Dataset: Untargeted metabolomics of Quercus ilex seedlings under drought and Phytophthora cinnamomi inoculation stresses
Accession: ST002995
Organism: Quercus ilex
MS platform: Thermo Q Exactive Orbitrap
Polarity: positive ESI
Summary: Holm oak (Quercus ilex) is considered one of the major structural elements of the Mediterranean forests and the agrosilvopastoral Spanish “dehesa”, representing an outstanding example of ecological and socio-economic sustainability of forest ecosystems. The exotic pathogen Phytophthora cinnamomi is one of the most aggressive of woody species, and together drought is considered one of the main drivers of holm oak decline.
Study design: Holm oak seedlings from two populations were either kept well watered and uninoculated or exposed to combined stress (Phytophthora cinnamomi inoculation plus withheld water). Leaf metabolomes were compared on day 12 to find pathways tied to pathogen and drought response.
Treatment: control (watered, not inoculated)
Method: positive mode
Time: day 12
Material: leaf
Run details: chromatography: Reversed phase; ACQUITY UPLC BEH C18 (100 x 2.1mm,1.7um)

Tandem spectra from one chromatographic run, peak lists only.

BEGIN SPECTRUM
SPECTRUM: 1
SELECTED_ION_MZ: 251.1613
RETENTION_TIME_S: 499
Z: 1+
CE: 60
* 50.0502,15
* 52.9606,14
* 56.9651,15
* 59.0492,33
* 67.0542,17
* 91.0542,24
* 95.0856,26
* 98.1186,19
* 98.9845,25
* 105.0445,19
* 174.9295,41
* 190.9251,20
* 238.2336,21
* 251.1619,100
END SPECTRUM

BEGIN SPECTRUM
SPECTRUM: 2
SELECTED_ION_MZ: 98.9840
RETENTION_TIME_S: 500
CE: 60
* 62.9629,1
* 80.9735,2
* 98.9841,100
END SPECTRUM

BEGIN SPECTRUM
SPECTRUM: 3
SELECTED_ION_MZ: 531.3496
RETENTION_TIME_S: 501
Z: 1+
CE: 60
* 59.0360,3
* 59.0392,2
* 114.1009,1
* 132.8354,1
* 203.0525,2
* 211.7636,1
* 351.2863,5
* 379.3761,1
* 531.3499,100
END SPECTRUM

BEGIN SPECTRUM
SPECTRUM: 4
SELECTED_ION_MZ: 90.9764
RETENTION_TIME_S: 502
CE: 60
* 58.9610,32
* 65.0388,100
END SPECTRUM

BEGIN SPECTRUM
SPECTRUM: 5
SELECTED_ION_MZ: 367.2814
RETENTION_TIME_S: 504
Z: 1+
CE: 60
* 91.8198,2
* 367.2818,100
END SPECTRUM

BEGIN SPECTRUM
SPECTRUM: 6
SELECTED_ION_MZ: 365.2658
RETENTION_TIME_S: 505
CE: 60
* 57.9552,2
* 122.1534,2
* 213.0737,5
* 284.7461,2
* 340.6711,2
* 365.2661,100
END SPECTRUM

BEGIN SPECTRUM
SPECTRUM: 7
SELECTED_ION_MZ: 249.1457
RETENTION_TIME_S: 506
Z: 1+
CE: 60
* 56.9650,12
* 57.0050,2
* 58.9605,100
* 76.9711,10
* 80.9721,3
* 81.0698,3
* 84.9597,7
* 90.9866,7
* 105.0701,3
* 108.9974,6
* 109.1014,3
* 125.9976,3
* 166.9916,3
* 174.9006,5
* 188.9679,19
* 192.9114,11
* 206.9790,20
* 210.9216,5
* 220.9063,6
END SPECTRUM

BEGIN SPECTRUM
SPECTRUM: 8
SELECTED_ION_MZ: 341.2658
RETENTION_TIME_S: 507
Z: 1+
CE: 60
* 58.9844,2
* 65.9976,2
* 67.0542,7
* 69.0697,3
* 79.0543,4
* 81.0699,7
* 84.9596,3
* 91.0540,6
* 95.0854,6
* 109.1012,4
* 151.0331,2
* 157.8277,3
* 341.2660,100
END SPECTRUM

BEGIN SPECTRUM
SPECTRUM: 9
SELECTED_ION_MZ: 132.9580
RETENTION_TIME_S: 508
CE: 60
* 56.9423,6
* 59.9303,8
* 68.9821,41
* 70.9976,2
* 72.9370,3
* 73.0134,2
* 86.9926,100
* 90.9476,2
* 91.0239,6
* 101.0083,7
* 104.9633,2
* 105.0032,97
* 105.0698,3
* 109.0347,2
* 118.9673,5
* 119.0189,35
* 123.0138,13
END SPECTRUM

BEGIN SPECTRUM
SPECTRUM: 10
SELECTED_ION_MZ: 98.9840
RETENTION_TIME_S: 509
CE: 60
* 62.9631,1
* 80.9735,2
* 98.9841,100
END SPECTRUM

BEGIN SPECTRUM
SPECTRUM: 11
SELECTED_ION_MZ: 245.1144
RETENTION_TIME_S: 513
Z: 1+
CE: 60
* 69.0701,11
* 70.0653,23
* 83.8735,9
* 120.0812,28
* 128.9525,10
* 151.1550,10
* 156.9987,9
* 164.9126,10
* 171.0149,11
* 201.0258,17
* 245.1144,100
END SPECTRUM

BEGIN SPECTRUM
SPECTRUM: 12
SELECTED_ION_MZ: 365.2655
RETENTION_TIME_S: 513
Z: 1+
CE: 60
* 56.9650,5
* 79.0543,4
* 93.0697,4
* 121.1014,4
* 135.0804,2
* 154.9410,2
* 244.1986,2
* 252.8003,2
* 365.2665,100
END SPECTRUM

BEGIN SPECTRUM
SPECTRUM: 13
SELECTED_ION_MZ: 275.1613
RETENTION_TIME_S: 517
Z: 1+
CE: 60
* 56.9649,19
* 67.0543,29
* 69.0699,21
* 79.0543,15
* 81.0699,37
* 84.9597,22
* 91.0541,25
* 93.0701,26
* 105.0699,13
* 107.0854,18
* 114.0573,14
* 193.1365,16
* 244.7627,17
* 252.8263,17
* 275.1621,100
END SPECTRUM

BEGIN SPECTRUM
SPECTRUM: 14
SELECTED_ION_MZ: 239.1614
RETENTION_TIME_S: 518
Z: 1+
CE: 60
* 55.0543,3
* 63.0746,2
* 67.0541,6
* 69.0697,3
* 79.0542,4
* 81.0699,6
* 84.9595,3
* 89.0592,3
* 91.0541,6
* 93.0699,6
* 95.0854,6
* 98.0570,3
* 98.9845,6
* 105.0698,6
* 109.1013,3
* 111.0415,6
* 121.1010,6
* 123.1167,3
* 162.9132,5
* 208.9741,3
* 232.8675,3
* 239.1617,100
END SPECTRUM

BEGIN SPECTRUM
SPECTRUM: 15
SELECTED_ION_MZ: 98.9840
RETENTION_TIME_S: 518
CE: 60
* 62.9630,1
* 80.9735,2
* 98.9841,100
END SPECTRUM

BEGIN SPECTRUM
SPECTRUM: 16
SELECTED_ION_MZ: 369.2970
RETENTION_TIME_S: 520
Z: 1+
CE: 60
* 53.9515,1
* 91.0436,1
* 97.1001,1
* 220.2411,1
* 311.3755,1
* 320.7918,1
* 369.2972,100
END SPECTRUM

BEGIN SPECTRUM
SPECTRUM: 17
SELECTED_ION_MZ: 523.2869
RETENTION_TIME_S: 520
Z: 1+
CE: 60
* 93.0691,1
* 174.1501,1
* 259.7300,1
* 282.1228,1
* 361.2353,3
* 369.1516,8
* 371.1667,3
* 397.1828,8
* 404.1240,1
* 445.3858,1
* 523.2877,100
END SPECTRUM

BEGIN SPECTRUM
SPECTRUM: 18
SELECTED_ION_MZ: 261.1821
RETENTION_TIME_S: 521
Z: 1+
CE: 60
* 55.9344,2
* 66.9422,3
* 81.0698,3
* 91.0545,4
* 95.0852,3
* 136.9312,4
* 137.1171,3
* 154.9412,5
* 169.0380,3
* 172.9522,4
* 199.0808,3
* 261.1826,100
END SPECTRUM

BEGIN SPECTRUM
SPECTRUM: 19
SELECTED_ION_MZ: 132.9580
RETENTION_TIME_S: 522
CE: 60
* 56.9423,7
* 59.9303,6
* 68.9821,45
* 70.9977,2
* 72.9371,2
* 86.9926,100
* 90.9475,2
* 91.0239,6
* 101.0083,7
* 104.9633,2
* 105.0032,91
* 105.0700,3
* 118.9674,5
* 119.0188,34
* 123.0137,12
END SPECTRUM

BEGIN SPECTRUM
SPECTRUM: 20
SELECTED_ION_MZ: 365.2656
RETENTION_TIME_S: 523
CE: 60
* 56.9649,3
* 60.0630,2
* 84.9599,3
* 218.0538,2
* 295.7445,3
* 365.2657,100
END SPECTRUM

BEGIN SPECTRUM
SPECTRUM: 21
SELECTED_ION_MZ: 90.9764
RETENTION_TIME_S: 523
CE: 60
* 58.9605,100
* 59.0492,100
* 78.8775,91
END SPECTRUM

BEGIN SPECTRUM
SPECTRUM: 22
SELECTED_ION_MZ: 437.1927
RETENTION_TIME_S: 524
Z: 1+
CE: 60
* 303.1200,2
* 437.1934,100
END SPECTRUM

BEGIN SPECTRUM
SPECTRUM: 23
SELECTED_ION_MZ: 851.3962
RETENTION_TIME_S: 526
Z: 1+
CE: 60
* 437.1934,100
* 438.1964,19
END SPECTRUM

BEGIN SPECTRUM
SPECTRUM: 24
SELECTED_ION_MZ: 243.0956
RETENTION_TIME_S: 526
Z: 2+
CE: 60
* 56.9649,100
* 57.0335,7
* 79.0543,6
* 84.9596,14
* 91.0541,43
* 98.9753,42
* 105.0281,6
* 105.0699,17
* 107.0854,92
* 110.9752,23
* 114.0331,25
* 116.9861,12
* 119.0602,8
* 119.0854,16
* 123.0384,21
* 128.9859,19
* 133.0650,7
* 135.0804,76
* 143.0017,8
* 146.9962,6
* 147.0389,7
* 155.0009,7
* 156.0438,7
* 158.9964,12
* 160.0461,13
* 169.0514,46
* 173.0119,11
* 178.0568,13
END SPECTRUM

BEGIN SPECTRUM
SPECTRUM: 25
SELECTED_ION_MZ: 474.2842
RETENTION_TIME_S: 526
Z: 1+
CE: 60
* 60.0809,100
END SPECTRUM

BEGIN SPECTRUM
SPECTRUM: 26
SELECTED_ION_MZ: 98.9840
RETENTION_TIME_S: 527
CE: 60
* 62.9630,1
* 80.9734,2
* 98.9841,100
END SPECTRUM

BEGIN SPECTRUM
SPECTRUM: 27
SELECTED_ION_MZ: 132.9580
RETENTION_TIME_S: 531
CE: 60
* 56.9423,5
* 59.9303,7
* 68.9821,44
* 70.9977,3
* 72.9371,2
* 73.0133,3
* 86.9926,100
* 91.0239,6
* 101.0083,8
* 104.9632,2
* 105.0032,87
* 105.0696,4
* 118.9673,5
* 119.0188,34
* 123.0137,10
END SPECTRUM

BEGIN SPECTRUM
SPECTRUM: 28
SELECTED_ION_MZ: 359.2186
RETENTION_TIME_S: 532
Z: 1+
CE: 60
* 56.9648,6
* 84.9597,8
* 95.9280,7
* 131.0199,8
* 148.0067,7
* 158.9081,6
* 180.1111,6
* 207.1000,9
* 208.9828,7
* 359.2192,100
END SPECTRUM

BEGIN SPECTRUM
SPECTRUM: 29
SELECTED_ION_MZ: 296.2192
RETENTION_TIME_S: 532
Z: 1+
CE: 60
* 55.9347,2
* 56.9649,4
* 84.9595,10
* 98.9750,7
* 110.9755,3
* 116.9870,4
* 158.9996,3
* 184.0043,3
* 209.9487,3
* 264.1928,3
* 296.2198,100
END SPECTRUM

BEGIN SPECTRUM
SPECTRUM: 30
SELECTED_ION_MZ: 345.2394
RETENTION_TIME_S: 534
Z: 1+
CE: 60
* 67.0542,4
* 69.0699,3
* 69.9440,2
* 91.0543,2
* 94.0816,2
* 95.0854,4
* 130.9849,2
* 222.9132,3
* 223.9785,2
* 298.8255,3
* 345.2400,100
END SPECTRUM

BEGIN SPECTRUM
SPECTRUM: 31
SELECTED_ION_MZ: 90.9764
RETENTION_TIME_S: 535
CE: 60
* 59.0493,62
* 62.9818,62
* 65.0387,100
END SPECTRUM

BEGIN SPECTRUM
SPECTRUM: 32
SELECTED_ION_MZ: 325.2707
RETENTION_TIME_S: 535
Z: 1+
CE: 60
* 66.9463,3
* 69.0697,6
* 81.0699,9
* 84.9596,7
* 95.0854,7
* 325.2709,100
END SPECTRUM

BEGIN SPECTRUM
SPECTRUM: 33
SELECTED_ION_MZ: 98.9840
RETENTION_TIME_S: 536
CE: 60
* 62.9630,1
* 80.9735,2
* 98.9841,100
END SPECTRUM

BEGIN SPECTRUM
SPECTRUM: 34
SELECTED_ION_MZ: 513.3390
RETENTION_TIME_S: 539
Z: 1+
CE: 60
* 57.0351,4
* 57.0378,3
* 64.0165,1
* 88.0913,2
* 116.9078,1
* 117.0595,1
* 126.8625,2
* 164.1569,2
* 201.1776,1
* 203.0523,2
* 513.3400,100
END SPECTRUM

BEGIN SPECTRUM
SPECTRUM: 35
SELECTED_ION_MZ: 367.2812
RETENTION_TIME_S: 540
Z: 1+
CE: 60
* 55.9347,2
* 57.0552,1
* 69.0476,1
* 154.9019,2
* 208.9890,2
* 308.8781,2
* 357.4352,2
* 367.2817,100
END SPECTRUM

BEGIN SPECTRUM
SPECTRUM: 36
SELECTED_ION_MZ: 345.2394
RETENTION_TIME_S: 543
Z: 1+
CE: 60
* 71.0606,2
* 81.0698,4
* 231.0536,2
* 345.2399,100
END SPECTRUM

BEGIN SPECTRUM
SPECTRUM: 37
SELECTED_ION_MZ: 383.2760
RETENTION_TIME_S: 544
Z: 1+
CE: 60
* 57.0806,1
* 302.0284,1
* 347.0373,1
* 383.2766,100
END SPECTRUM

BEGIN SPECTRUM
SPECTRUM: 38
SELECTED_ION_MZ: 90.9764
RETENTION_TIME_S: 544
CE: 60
* 56.0055,32
* 56.0437,37
* 59.0494,98
* 62.9820,100
* 65.0387,78
END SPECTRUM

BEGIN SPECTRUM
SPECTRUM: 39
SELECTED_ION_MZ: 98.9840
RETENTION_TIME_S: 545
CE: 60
* 62.9630,1
* 80.9735,2
* 98.9841,100
END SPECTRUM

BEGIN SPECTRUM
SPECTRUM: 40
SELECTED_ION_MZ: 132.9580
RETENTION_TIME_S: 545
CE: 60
* 56.9423,7
* 59.9302,6
* 68.9821,46
* 70.9977,2
* 72.9371,2
* 73.0133,3
* 86.9926,100
* 91.0239,5
* 101.0082,7
* 104.9634,2
* 105.0032,82
* 105.0697,2
* 109.0345,2
* 118.9672,5
* 119.0189,35
* 123.0137,8
END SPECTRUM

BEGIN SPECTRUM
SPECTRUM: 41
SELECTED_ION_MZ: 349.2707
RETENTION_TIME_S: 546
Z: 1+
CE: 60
* 52.9360,2
* 67.0670,3
* 77.0416,4
* 83.8815,3
* 105.0727,6
* 171.1194,4
* 185.9594,3
* 221.1308,4
* 293.7361,5
* 349.2713,100
END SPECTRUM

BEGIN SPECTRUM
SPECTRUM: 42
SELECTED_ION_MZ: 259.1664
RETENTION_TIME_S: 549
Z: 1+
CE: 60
* 66.0297,7
* 140.8193,7
* 150.0850,7
* 171.0138,9
* 185.0287,11
* 216.1518,7
* 259.1663,100
END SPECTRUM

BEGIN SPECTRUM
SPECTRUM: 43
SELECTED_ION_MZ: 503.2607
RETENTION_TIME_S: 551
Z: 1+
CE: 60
* 55.9155,3
* 55.9178,4
* 56.0166,2
* 61.9219,2
* 93.0283,2
* 109.0365,2
* 145.8299,2
* 149.1030,2
* 349.1262,2
* 351.1420,13
* 503.2609,100
END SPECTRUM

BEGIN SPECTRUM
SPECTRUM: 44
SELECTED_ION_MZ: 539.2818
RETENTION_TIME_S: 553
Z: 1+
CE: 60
* 59.9176,3
* 59.9201,3
* 103.1167,2
* 162.9886,2
* 180.9974,3
* 202.9513,2
* 233.1843,2
* 277.2316,3
* 335.0942,35
* 539.2816,100
END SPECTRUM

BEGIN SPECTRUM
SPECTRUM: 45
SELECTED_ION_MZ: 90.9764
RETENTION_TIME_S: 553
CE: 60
* 58.9606,81
* 59.0492,86
* 62.9818,100
* 65.0386,55
* 69.9206,57
END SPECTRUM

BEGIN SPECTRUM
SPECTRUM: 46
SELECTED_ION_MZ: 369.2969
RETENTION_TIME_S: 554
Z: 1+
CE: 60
* 92.3234,1
* 333.3945,1
* 369.2974,100
END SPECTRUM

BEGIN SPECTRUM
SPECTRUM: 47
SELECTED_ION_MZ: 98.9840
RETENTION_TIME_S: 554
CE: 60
* 62.9630,1
* 80.9734,2
* 98.9841,100
END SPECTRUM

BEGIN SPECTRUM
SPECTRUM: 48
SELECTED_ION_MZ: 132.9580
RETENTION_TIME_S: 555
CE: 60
* 56.9423,5
* 59.9303,6
* 68.9821,47
* 70.9979,2
* 72.9371,2
* 86.9926,100
* 91.0239,6
* 101.0083,8
* 104.9633,2
* 105.0032,85
* 118.9673,4
* 119.0188,40
* 123.0138,9
END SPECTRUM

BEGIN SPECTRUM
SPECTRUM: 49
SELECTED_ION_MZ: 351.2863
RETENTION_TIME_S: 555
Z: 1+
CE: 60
* 77.0415,1
* 79.0541,1
* 81.0698,1
* 86.8667,1
* 91.0540,1
* 105.0730,1
* 125.1300,1
* 133.1038,1
* 140.8158,1
* 143.0866,1
* 314.0861,1
* 351.2867,100
END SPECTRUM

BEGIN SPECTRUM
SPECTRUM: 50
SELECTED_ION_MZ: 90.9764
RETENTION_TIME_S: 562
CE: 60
* 59.0493,100
* 62.9818,93
* 63.8966,40
* 65.0385,70
* 70.8901,43
END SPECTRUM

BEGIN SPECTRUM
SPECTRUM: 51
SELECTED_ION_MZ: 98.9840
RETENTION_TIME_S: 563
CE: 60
* 62.9630,1
* 80.9734,2
* 98.9841,100
END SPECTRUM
